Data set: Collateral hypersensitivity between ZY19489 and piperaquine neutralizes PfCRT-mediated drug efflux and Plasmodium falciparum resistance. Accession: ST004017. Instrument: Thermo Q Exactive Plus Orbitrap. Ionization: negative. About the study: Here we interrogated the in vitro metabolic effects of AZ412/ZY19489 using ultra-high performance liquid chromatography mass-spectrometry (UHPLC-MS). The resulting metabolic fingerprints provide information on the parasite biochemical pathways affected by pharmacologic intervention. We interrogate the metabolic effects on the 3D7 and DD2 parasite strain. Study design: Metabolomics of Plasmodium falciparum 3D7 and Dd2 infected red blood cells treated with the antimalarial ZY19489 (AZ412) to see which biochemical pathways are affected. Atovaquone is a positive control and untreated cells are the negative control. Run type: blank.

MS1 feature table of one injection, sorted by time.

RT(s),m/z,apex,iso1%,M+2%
1178,441.171,9.6e4,-,-
1178,623.101,9.6e4,-,-
1178,250.154,6.9e4,-,-
1178,258.172,6.4e4,-,-
1178,609.461,6.3e4,-,-
1178,374.267,6.0e4,-,-
1178,311.199,5.6e4,-,-
1179,385.180,3.9e5,23,-
1179,279.161,1.5e5,-,-
1179,469.330,7.2e4,-,-
1179,398.267,6.5e4,-,-
1179,437.267,5.5e4,-,-
1179,317.217,5.2e4,-,-
1179,745.515,5.0e4,-,-
1179,481.294,4.8e4,-,-
1179,391.275,2.8e5,22,32
1179,603.440,1.6e5,43,-
1179,380.293,7.7e4,-,-
1180,286.203,3.8e5,19,-
1180,385.228,2.5e5,-,-
1180,336.219,2.4e5,-,-
1180,469.403,2.0e5,-,-
1180,332.245,1.8e5,-,-
1180,316.229,1.6e5,-,-
1180,405.260,1.5e5,-,-
1180,373.235,1.4e5,-,-
1180,388.234,1.1e5,-,-
1180,644.467,9.1e4,-,-
1180,296.207,8.0e4,-,-
1180,367.226,6.2e4,-,-
1180,524.445,5.8e4,-,-
1180,295.211,5.3e4,-,-
1180,414.288,4.8e4,-,-
1181,370.217,3.9e5,26,61
1181,332.224,3.1e5,23,-
1181,313.215,3.0e5,-,-
1181,440.265,2.5e5,-,-
1181,492.407,1.4e5,30,-
1181,396.241,1.4e5,-,-
1181,325.203,1.1e5,-,-
1181,357.229,1.1e5,-,-
1181,489.215,1.0e5,-,-
1181,561.393,9.9e4,-,-
1181,368.293,8.4e4,-,-
1181,387.225,8.4e4,-,-
1181,661.555,7.5e4,-,-
1181,258.208,7.5e4,-,-
1181,356.265,7.2e4,-,-
1181,379.225,7.2e4,-,-
1181,290.214,6.2e4,-,-
1181,269.224,6.2e4,-,-
1181,387.252,6.0e4,-,-
1181,364.262,5.9e4,-,-
1181,385.236,5.8e4,-,-
1181,466.330,5.7e4,-,-
1181,386.218,5.6e4,-,-
1181,397.236,5.2e4,-,-
1181,386.256,2.1e5,25,-
1181,494.398,1.5e5,-,-
1181,439.268,1.3e5,-,-
1181,386.212,1.2e5,-,-
1181,392.210,1.2e5,-,-
1181,352.262,1.1e5,-,-
1181,404.264,8.5e4,-,-
1181,377.246,8.0e4,-,-
1181,415.355,7.7e4,-,-
1181,381.314,6.8e4,-,-
1181,283.204,6.3e4,-,-
1181,410.275,6.0e4,-,-
1181,422.257,5.1e4,-,-
1181,406.280,5.1e4,-,-
1182,318.230,2.5e5,20,-
1182,542.368,9.0e4,-,-
1182,347.212,7.9e4,-,-
1182,271.204,6.1e4,-,-
1182,286.240,6.0e4,-,-
1182,305.209,3.7e5,-,-
1182,364.251,2.1e5,-,-
1182,322.240,1.8e5,-,-
1182,296.224,1.7e5,-,-
1182,393.350,1.2e5,-,-
1182,294.220,1.1e5,-,-
1182,331.181,1.0e5,-,-
1182,416.303,9.5e4,-,-
1182,293.225,8.5e4,-,-
1182,406.262,8.3e4,-,-
1182,343.214,7.0e4,-,-
1182,365.223,6.7e4,-,-
1182,292.206,6.7e4,-,-
1182,444.309,6.6e4,-,-
1182,429.327,6.3e4,-,-
1182,375.280,5.3e4,-,-
1182,376.215,5.2e4,-,-
1182,278.213,5.2e4,-,-
1182,374.235,4.8e4,-,-
1183,285.127,2.5e5,-,-
1183,435.271,1.7e5,43,-
1183,328.170,1.5e5,-,-
1183,438.288,1.3e5,-,-
1183,425.267,1.3e5,-,-
1183,354.240,1.2e5,-,-
1183,361.228,1.2e5,-,-
1183,526.497,1.0e5,-,-
1183,434.274,8.8e4,-,-
1183,331.225,8.0e4,-,-
1183,392.319,8.0e4,-,-
1183,523.340,6.6e4,-,-
1183,345.277,6.5e4,-,-
1183,400.272,5.7e4,-,-
1183,276.055,5.6e4,-,-
1183,418.262,5.4e4,-,-
1183,281.188,5.2e4,-,-
1183,423.252,5.2e4,-,-
1183,403.261,8.8e4,-,-
1183,283.111,8.7e4,-,-
1183,323.272,7.5e4,-,-
1183,362.231,5.7e4,-,-
1184,393.230,2.9e5,23,57
1184,664.445,1.2e5,-,-
1184,307.204,8.9e4,-,-
1184,428.267,8.4e4,-,-
1184,318.172,7.3e4,-,-
1184,451.235,6.7e4,-,-
1184,485.361,5.0e4,-,-
1185,384.241,3.4e5,25,-
1185,477.248,3.3e5,24,-
1185,622.398,3.2e5,36,-
1185,316.170,2.0e5,-,-
1185,441.251,1.9e5,-,-
1185,459.204,1.3e5,-,-
1185,421.242,1.2e5,-,-
1185,503.243,1.1e5,-,-
1185,763.514,1.1e5,-,-
1185,276.198,1.0e5,-,-
1185,328.287,8.7e4,-,-
1185,593.192,5.9e4,-,-
1185,470.406,5.4e4,-,-
1185,318.185,4.7e5,18,29
1185,251.153,4.5e5,-,-
1185,362.283,2.7e5,20,-
1185,571.210,1.4e5,-,-
1185,455.267,1.4e5,-,-
1185,579.195,1.0e5,-,-
1185,666.462,9.2e4,-,-
1185,458.241,8.7e4,-,-
1185,419.233,7.9e4,-,-
1185,420.325,7.8e4,-,-
1185,318.167,7.7e4,-,-
1185,375.207,7.4e4,-,-
1185,435.258,5.7e4,-,-
1185,302.190,5.3e4,-,-
1185,496.414,5.0e4,-,-
1186,425.340,3.9e5,25,-
1186,389.246,8.8e4,-,-
1186,326.316,8.4e4,-,-
1186,440.323,5.2e4,-,-
1186,805.598,1.4e5,53,-
1186,350.283,9.2e4,-,-
1186,521.361,8.5e4,-,-
1186,376.234,7.8e4,-,-
1186,542.481,7.5e4,-,-
1186,362.246,6.8e4,-,-
1186,422.304,5.4e4,-,-
1187,609.523,3.4e5,37,-
1187,290.177,2.8e5,-,-
1187,740.513,2.1e5,48,-
1187,291.161,2.0e5,-,-
1187,607.508,1.5e5,38,-
1187,373.228,1.3e5,-,-
1187,611.540,1.2e5,-,-
1187,255.197,9.4e4,-,-
1187,350.175,9.1e4,-,-
1187,306.185,9.1e4,-,-
1187,358.217,8.2e4,-,-
1187,285.227,8.2e4,-,-
1187,446.348,8.0e4,-,-
1187,680.597,6.7e4,-,-
1187,636.534,6.2e4,-,-
1187,359.220,5.4e4,-,-
1187,339.238,5.1e4,-,-
1187,277.145,3.9e5,18,-
1187,653.623,3.3e5,43,-
1187,408.311,3.2e5,24,-
1187,597.523,1.1e5,-,-
1187,595.508,9.7e4,-,-
1187,430.339,8.6e4,-,-
1187,649.555,7.3e4,-,-
1187,250.201,6.9e4,-,-
1187,593.528,6.5e4,-,-
1187,433.358,5.9e4,-,-
1187,378.267,5.9e4,-,-
1187,457.366,5.6e4,-,-
1188,515.369,3.2e5,26,-
1188,285.219,1.8e5,-,-
1188,626.550,1.1e5,-,-
1188,445.322,9.3e4,-,-
1188,309.256,7.9e4,-,-
1188,675.605,7.0e4,-,-
1188,304.170,6.9e4,-,-
1188,485.434,6.7e4,-,-
